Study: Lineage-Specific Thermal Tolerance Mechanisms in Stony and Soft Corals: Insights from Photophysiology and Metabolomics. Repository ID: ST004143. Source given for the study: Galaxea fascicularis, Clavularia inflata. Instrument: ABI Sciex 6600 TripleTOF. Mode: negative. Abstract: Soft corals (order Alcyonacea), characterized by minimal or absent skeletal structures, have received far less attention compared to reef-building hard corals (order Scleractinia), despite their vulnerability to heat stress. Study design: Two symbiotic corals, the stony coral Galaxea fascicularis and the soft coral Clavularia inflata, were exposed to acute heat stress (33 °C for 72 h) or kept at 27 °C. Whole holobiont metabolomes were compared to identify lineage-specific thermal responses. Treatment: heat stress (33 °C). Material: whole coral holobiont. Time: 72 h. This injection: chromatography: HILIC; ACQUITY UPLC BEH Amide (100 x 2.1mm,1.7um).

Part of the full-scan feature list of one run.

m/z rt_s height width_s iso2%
662.909 373 1.3e6 8 -
286.974 373 6.8e6 10 -
516.952 373 5.5e6 9 -
204.971 373 4.4e6 11 -
622.916 373 3.3e6 8 -
352.945 373 2.9e6 10 -
447.035 373 1.7e6 14 -
474.941 373 1.3e6 9 -
392.938 373 1.2e6 10 -
270.942 373 1.1e6 4 -
940.809 373 1.1e6 8 -
540.913 373 9.7e5 3 -
162.960 374 9.6e5 3 -
228.932 374 5.3e5 3 -
100.986 375 6.6e5 9 -
236.114 376 2.3e6 3 -
310.151 376 1.1e6 3 -
99.020 377 8.2e6 9 -
126.970 377 3.3e6 117 -
115.040 377 9.7e5 7 -
122.000 377 5.2e5 95 -
99.006 378 7.7e6 5 -
82.030 378 2.5e6 35 -
115.030 378 5.1e5 28 -
135.031 379 1.7e6 35 -
242.080 380 7.6e5 4 -
121.004 380 6.3e5 109 -
171.068 380 6.3e5 36 -
104.035 381 1.1e6 18 -
103.004 381 1.1e6 11 -
168.028 382 2.4e6 5 -
414.037 382 6.0e5 5 -
146.046 382 1.0e7 5 -
172.062 382 2.7e6 5 -
128.035 382 1.8e6 7 -
250.031 382 1.5e6 5 -
102.056 382 1.4e6 5 -
267.072 382 1.0e6 3 -
106.005 382 6.1e5 116 -
332.034 382 5.7e5 6 -
